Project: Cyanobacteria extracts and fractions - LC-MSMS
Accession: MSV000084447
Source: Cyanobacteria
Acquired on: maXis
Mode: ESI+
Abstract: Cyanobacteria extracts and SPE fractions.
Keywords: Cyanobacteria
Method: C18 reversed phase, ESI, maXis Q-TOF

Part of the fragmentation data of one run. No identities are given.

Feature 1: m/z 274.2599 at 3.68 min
81.0317   23
84.9288   24
88.0423   96
91.0216   59
98.9418   20
102.0599   33
105.0401   29
106.0548   105
107.0523   40
119.0566   52
130.9759   26
131.0564   34
133.0737   42
135.0874   28
145.0742   34
159.0889   32
161.0774   22
163.0923   27
173.1093   29
176.9139   39
187.1274   20
200.0893   20
203.0867   35
219.0738   22
230.2267   43
256.2485   234
257.2516   28
274.2592   999

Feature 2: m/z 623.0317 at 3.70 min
289.9312   52
291.9245   44
331.9426   78
351.9505   75
393.9633   142
413.9706   120
415.9664   116
455.9828   164
457.9792   53
475.9887   172
477.9851   288
540.0043   812
541.0067   99
558.0146   251
623.0317   999

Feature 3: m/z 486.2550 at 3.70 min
240.1428   46
366.2549   244
367.2579   50
368.2710   999
369.2738   263
370.2776   37
388.2395   31
390.2532   73
402.2343   70
404.2454   43
448.2618   35
450.2772   116

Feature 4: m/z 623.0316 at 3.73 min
287.9345   37
289.9314   50
291.9270   37
331.9438   95
351.9499   58
373.9569   36
393.9626   169
395.9583   37
413.9708   112
415.9671   116
455.9828   156
457.9809   56
475.9892   173
477.9850   320
540.0040   836
541.0068   90
558.0153   290
623.0317   999

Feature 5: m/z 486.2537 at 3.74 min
282.1938   74
364.2001   65
366.2558   371
367.2595   47
368.2711   999
369.2746   302
388.2383   77
390.2543   147
391.2546   53
402.2326   310
403.2364   78
404.2367   90
405.2442   39
448.2592   60
450.2759   197
451.2824   60
484.2391   40
486.2476   33

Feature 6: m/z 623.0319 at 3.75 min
289.9318   49
331.9431   95
351.9507   69
393.9623   169
413.9702   100
415.9659   110
455.9833   158
457.9795   57
475.9898   175
477.9852   307
478.9833   38
540.0045   801
541.0074   90
558.0158   265
623.0317   999

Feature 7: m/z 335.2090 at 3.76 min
81.0365   32
93.0396   51
95.0534   43
107.0183   39
107.0507   56
115.9717   36
129.0429   42
131.0558   31
143.0596   61
163.0870   29
185.0647   32
187.0075   33
189.1081   29
198.1179   59
199.1235   47
214.0646   31
215.0746   33
216.1119   32
226.1016   29
242.9297   30
249.0620   29
266.1946   60
317.1982   138
319.2139   36
320.2488   115
322.2582   40
333.1900   76
335.2085   999

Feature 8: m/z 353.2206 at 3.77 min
93.0353   67
97.9611   64
105.0381   64
109.0704   77
123.0533   61
129.0491   61
133.0762   61
137.9579   61
143.0569   82
147.0890   84
219.0396   70
247.9149   88
257.0887   61
259.1024   76
261.0960   67
263.1175   163
269.9288   71
271.1052   67
281.1272   103
285.1268   79
293.1591   107
317.1682   67
333.1656   363
335.1796   172
337.1982   61
351.1726   363
351.2013   312
353.2198   999

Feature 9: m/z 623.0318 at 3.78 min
289.9302   44
331.9434   89
351.9488   53
353.9464   35
393.9635   167
413.9698   96
415.9651   105
455.9826   142
457.9800   39
475.9896   167
477.9847   279
478.9835   36
540.0042   796
541.0057   82
558.0153   260
623.0316   999

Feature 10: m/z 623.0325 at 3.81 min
269.9241   35
287.9357   36
289.9308   60
291.9251   34
331.9430   105
333.9381   40
351.9513   69
353.9454   38
393.9635   199
395.9596   38
413.9705   130
415.9657   119
455.9832   163
457.9777   48
475.9894   179
477.9847   330
540.0043   860
541.0060   98
558.0149   276
623.0317   999

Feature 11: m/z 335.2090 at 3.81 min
91.0193   40
93.0387   33
107.0558   47
109.0336   33
119.0557   25
121.0716   47
123.0894   75
125.0299   26
133.0376   26
135.0919   33
149.0715   51
159.0937   43
199.0938   28
214.9093   35
223.0739   25
271.1102   29
291.8749   25
317.1487   28
333.1613   49
333.1926   169
335.2080   999

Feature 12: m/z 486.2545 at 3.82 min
282.1928   113
364.2003   50
366.2551   77
368.2708   999
369.2746   248
388.2380   72
390.2535   151
402.2331   157
403.2349   43
404.2459   94
424.2156   31
448.2587   34
450.2765   201
451.2796   48
484.2380   64

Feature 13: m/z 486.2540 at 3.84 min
156.0782   31
240.1420   47
282.1938   141
283.1943   36
334.2314   75
348.2446   44
364.2009   69
366.2562   236
367.2592   73
368.2714   999
369.2722   204
370.2791   38
388.2387   192
389.2438   38
390.2533   226
391.2576   46
402.2339   400
403.2375   82
404.2411   146
405.2499   59
406.2468   47
424.2147   112
426.2175   36
448.2608   159
449.2655   47
450.2790   192
451.2820   61
484.2392   156

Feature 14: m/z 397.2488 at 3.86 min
319.2116   41
335.1800   58
335.2058   68
337.2243   733
338.2289   116
353.1899   42
395.2335   106
397.2488   999

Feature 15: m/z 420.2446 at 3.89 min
102.0601   31
120.0732   126
352.2389   999
353.2420   202
366.2551   475
367.2587   91
384.2672   54
388.2169   122
390.2145   37
402.2320   67
420.2448   43

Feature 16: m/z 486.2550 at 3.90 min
280.1352   60
282.1939   149
364.2003   67
366.2552   180
367.2594   66
368.2710   999
369.2740   233
370.2785   33
388.2370   53
390.2544   442
391.2585   107
402.2331   66
404.2474   50
424.2172   62
448.2624   39
450.2772   505
451.2812   141
484.2411   103
486.2488   72

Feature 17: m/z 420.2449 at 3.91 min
88.0424   39
120.0732   157
334.2266   43
352.2390   999
353.2419   238
366.2553   486
367.2596   102
384.2664   37
388.2168   112
390.2183   40
402.2332   64
420.2488   37

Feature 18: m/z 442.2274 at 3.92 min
404.2333   41
406.2502   999
407.2528   184
408.2662   128

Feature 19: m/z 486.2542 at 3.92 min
144.0761   226
156.0773   30
240.1417   35
280.1387   150
282.1925   132
348.2451   35
364.1996   46
366.2556   754
367.2576   194
368.2702   999
369.2751   239
388.2391   92
390.2534   497
391.2567   82
402.2335   618
403.2362   131
404.2360   248
405.2339   63
424.2183   120
426.2151   36
448.2618   133
449.2632   42
450.2772   683
451.2806   183
484.2398   91
486.2473   88

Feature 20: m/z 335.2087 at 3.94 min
93.0357   29
95.0528   27
151.0498   36
159.0919   45
161.1078   40
175.0874   28
199.0454   26
225.0334   25
233.0850   26
237.0772   31
247.0200   29
259.0674   42
265.1319   53
317.1908   46
333.1621   35
333.1936   164
335.2079   999

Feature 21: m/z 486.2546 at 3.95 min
120.0732   33
226.1264   72
240.1434   40
280.1385   713
281.1420   142
304.1758   31
318.2336   46
336.2424   35
350.2602   41
364.2010   38
366.2552   377
367.2577   81
368.2710   281
369.2742   69
388.2371   38
390.2538   819
391.2574   196
392.2604   39
402.2349   119
403.2386   31
448.2613   53
450.2779   999
451.2813   252
452.2832   33
484.2397   48
486.2533   76

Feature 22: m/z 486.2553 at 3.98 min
102.0596   35
120.0724   38
226.1258   86
240.1416   42
280.1379   562
281.1406   86
318.2314   46
336.2445   55
350.2583   58
364.2022   53
366.2548   123
367.2583   41
368.2707   90
369.2698   38
388.2365   108
389.2463   31
390.2545   999
391.2575   251
392.2633   61
402.2332   91
403.2350   31
424.2177   75
448.2614   47
450.2777   937
451.2801   276
452.2864   34
484.2406   161

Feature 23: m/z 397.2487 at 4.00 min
223.1081   28
319.2137   22
333.1640   28
335.2080   116
336.2095   36
337.2246   559
338.2279   129
351.1737   53
353.1946   34
357.1909   19
371.2035   29
395.2313   157
397.2484   999

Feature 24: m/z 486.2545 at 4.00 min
144.0769   46
266.1213   50
280.1382   67
336.2443   34
350.2583   38
366.2546   83
368.2703   93
388.2355   37
390.2540   999
391.2580   289
392.2594   30
402.2339   101
404.2350   34
450.2774   780
451.2815   186
484.2388   40
486.2550   36

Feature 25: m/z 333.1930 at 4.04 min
83.9856   51
95.0168   57
95.0523   89
107.0548   65
119.0549   73
121.0709   55
133.0736   68
147.0927   86
155.0826   81
159.0963   82
161.0731   52
161.1082   83
179.1126   52
191.1219   68
213.0589   51
269.0858   60
271.1135   79
273.0826   54
309.1267   57
317.1650   61
331.1467   73
331.1767   164
333.1930   999

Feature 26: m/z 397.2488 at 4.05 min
225.0942   62
319.1856   26
319.2135   36
335.1800   44
336.1837   21
337.2236   674
338.2266   137
353.1891   54
355.2048   28
371.1995   30
373.2137   23
395.2343   46
397.2485   999

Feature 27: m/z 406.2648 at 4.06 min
88.0432   41
102.0607   54
120.0733   122
320.2480   207
321.2486   47
334.2675   53
338.2586   999
339.2621   159
340.2637   40
350.2607   46
352.2753   449
353.2779   91
370.2862   43
374.2379   91
388.2527   50
390.2523   34

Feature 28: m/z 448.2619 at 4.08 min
366.2555   999
367.2585   251
368.2705   377
369.2741   63
388.2382   282
389.2425   63
390.2536   79
448.2617   260

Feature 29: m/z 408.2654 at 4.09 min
88.0435   36
120.0725   45
237.0998   19
239.0798   22
251.0848   19
307.1752   20
320.2483   125
334.2588   42
336.2502   23
337.1623   23
338.2591   430
339.2623   113
349.1547   25
350.2608   227
351.1714   32
351.2626   62
352.2774   223
353.1788   42
353.2767   21
370.2848   27
373.2195   18
375.2384   21
376.2379   30
378.2571   74
379.2639   27
390.2546   60
406.2534   119
408.2653   999

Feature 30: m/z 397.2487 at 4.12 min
259.1057   36
295.1464   33
299.1588   31
317.1960   40
319.1820   250
319.2186   38
331.1491   35
333.1667   33
335.2096   463
336.2150   78
337.1969   416
337.2230   642
338.2273   89
351.1752   38
353.1903   82
354.1936   52
355.2076   276
356.2062   34
361.2221   55
366.2543   33
367.1685   37
369.1953   32
371.2052   50
373.2190   140
374.2193   38
377.2193   64
395.2344   310
397.2476   999

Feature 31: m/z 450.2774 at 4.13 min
198.1288   41
366.2549   473
367.2592   107
368.2707   999
369.2746   247
370.2833   84
388.2379   109
389.2418   33
390.2539   625
391.2571   159
448.2610   87
450.2770   454

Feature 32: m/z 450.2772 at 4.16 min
366.2553   165
367.2598   34
368.2712   999
369.2742   263
370.2805   39
388.2395   40
390.2543   127
391.2573   38
450.2772   188

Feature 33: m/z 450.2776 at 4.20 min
350.2593   140
351.2642   33
366.2558   469
367.2566   138
368.2709   999
369.2749   220
370.2835   80
388.2386   103
390.2546   221
391.2539   63
392.2690   55
448.2632   84
450.2778   273

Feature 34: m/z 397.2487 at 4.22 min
259.1054   57
295.1496   43
301.1591   30
317.1980   151
319.2030   42
335.2090   740
336.2121   256
337.2238   525
338.2272   67
351.1776   53
355.2076   79
369.1805   38
377.2232   57
394.2843   64
395.2329   914
397.2488   999

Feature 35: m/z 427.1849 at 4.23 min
120.0730   230
130.9740   42
147.0057   65
156.0113   220
191.0179   99
219.0339   59
228.0395   178
237.0462   50
265.1243   478
266.1266   45
293.0406   183
311.0533   161
338.2588   97
346.1542   999
346.6567   462
347.1574   61
350.2625   48
352.2765   90
355.1588   47
356.2704   127
357.2757   77
368.2719   214
370.2870   116
390.2541   321
391.2580   77
392.2521   49
396.2648   70
427.1850   87

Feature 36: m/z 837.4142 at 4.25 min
261.2117   24
306.1896   18
335.2435   30
336.2521   20
346.1568   14
353.1903   18
367.1602   14
390.2529   102
391.2551   29
392.2592   13
393.1913   13
397.2491   32
410.2873   15
411.1969   15
413.2123   15
426.2322   50
428.2338   17
437.1867   31
438.1910   16
463.2052   16
465.1731   17
484.2280   15
486.2621   15
513.2911   20
652.2999   16
675.3481   17
676.3621   16
837.4155   999

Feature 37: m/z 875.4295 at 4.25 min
150.9864   15
289.1225   13
390.2548   33
397.2516   17
410.2841   14
419.2312   35
420.2298   16
443.7722   13
446.1949   33
448.2568   22
449.2706   19
450.2760   30
451.2758   16
452.2949   26
457.1818   18
468.6959   14
484.2533   14
490.6562   15
537.2829   18
758.7490   13
766.4272   13
831.4641   14
837.4032   34
839.4081   15
842.4084   14
873.3883   54
875.4308   999

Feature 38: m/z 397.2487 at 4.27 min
317.1902   19
319.2140   18
335.2061   103
335.2458   31
336.2114   22
337.2239   580
338.2270   107
351.1767   22
353.1908   66
354.1896   18
369.1860   24
394.2888   20
395.2310   172
395.2852   21
397.2488   999

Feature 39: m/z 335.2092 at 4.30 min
91.0213   39
109.0323   33
128.9980   35
130.9715   42
133.0739   104
156.0130   54
167.0000   46
172.0648   35
173.1133   34
185.0668   40
211.0734   44
217.0551   33
233.0237   35
277.1218   37
293.0436   35
294.2299   60
333.1935   214
335.2080   999

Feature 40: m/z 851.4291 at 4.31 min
270.0528   9
434.1926   120
434.6949   53
435.1965   17
450.2756   7
513.2997   16
851.4293   999

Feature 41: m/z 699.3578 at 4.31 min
270.0538   11
277.1209   10
347.0895   12
353.1784   9
355.2781   10
358.6569   14
365.0949   14
369.1879   9
371.2046   9
377.2143   8
383.2281   15
390.2556   12
394.2839   14
395.2917   8
413.1938   8
421.1277   9
434.1914   70
434.6996   19
435.1899   17
453.1696   13
515.2866   8
535.2930   10
537.3026   105
538.3090   19
622.0339   8
659.2797   8
697.3379   34
699.3590   999

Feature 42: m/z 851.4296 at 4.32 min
426.2296   16
434.1932   77
434.6949   39
435.1965   10
450.2774   17
452.2898   6
484.2366   6
513.2992   19
514.3032   6
851.4291   999

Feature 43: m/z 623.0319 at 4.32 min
289.9304   50
331.9429   70
351.9512   62
393.9641   152
413.9688   94
415.9666   110
434.1923   37
455.9820   136
457.9796   36
475.9901   171
477.9844   280
478.9799   35
540.0034   769
541.0066   91
558.0155   232
623.0318   999

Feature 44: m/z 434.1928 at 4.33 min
96.9967   67
148.9888   55
158.9705   87
162.0148   64
168.0140   99
189.0221   125
191.0132   65
198.0276   237
207.0323   155
218.9972   86
219.0357   86
234.0380   68
261.0213   58
261.0503   137
265.1207   122
270.0534   571
279.0592   101
293.0437   185
293.1700   66
311.0579   61
311.1849   56
321.0376   70
335.0507   77
346.1564   65
353.1915   77
395.0763   67
425.1885   76
434.1920   999

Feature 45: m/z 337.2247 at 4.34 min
131.0594   19
151.0499   20
177.0686   22
201.0229   24
217.1052   24
263.1013   25
307.1490   22
333.1664   19
335.1758   27
335.2082   170
337.2230   999

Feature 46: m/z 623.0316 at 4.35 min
289.9296   45
331.9432   87
351.9512   58
353.9464   38
393.9628   173
413.9699   105
415.9666   98
455.9835   146
457.9770   46
475.9901   162
477.9850   301
478.9807   47
540.0032   801
541.0047   91
558.0153   248
623.0318   999

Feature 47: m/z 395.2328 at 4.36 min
293.1667   45
311.1774   52
319.2099   50
335.1776   82
335.2061   109
337.2245   999
338.2274   137
353.1911   126
377.2200   33
379.2369   33
395.2328   145

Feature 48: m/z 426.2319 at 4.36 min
102.0581   73
121.0388   45
121.0711   58
143.0688   38
145.0776   38
156.0777   129
162.0880   114
222.1273   40
309.1385   56
335.2205   43
336.2448   66
348.2416   364
349.2477   202
350.2576   88
353.1868   43
364.2400   44
365.2206   39
366.2553   644
367.2574   196
368.2719   200
376.2397   205
390.2536   741
391.2593   119
392.2653   90
394.2536   225
395.2529   98
396.2646   42
426.2327   999

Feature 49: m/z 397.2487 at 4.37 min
293.1679   25
311.1786   26
319.2129   28
335.1802   24
335.2057   31
337.2242   637
338.2273   96
353.1901   48
354.1955   20
395.2317   38
395.2886   21
397.2485   999

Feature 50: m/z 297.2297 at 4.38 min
67.0177   100
79.0188   232
81.0355   456
83.0524   153
91.0204   106
93.0382   376
95.0533   525
97.0321   118
97.0695   113
105.0380   111
107.0551   331
109.0712   273
111.0137   128
119.0552   151
121.0724   999
123.0889   148
133.0733   161
135.0533   112
135.0895   576
137.1054   249
149.0710   99
149.1069   251
163.1226   91
217.1743   84
219.1931   475
220.1949   111
237.2046   198
243.1940   111

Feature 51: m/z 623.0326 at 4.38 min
289.9312   46
331.9434   89
351.9509   52
393.9633   150
413.9700   106
415.9665   92
455.9826   155
457.9769   39
475.9899   168
477.9850   285
540.0037   793
541.0071   79
558.0153   245
623.0317   999
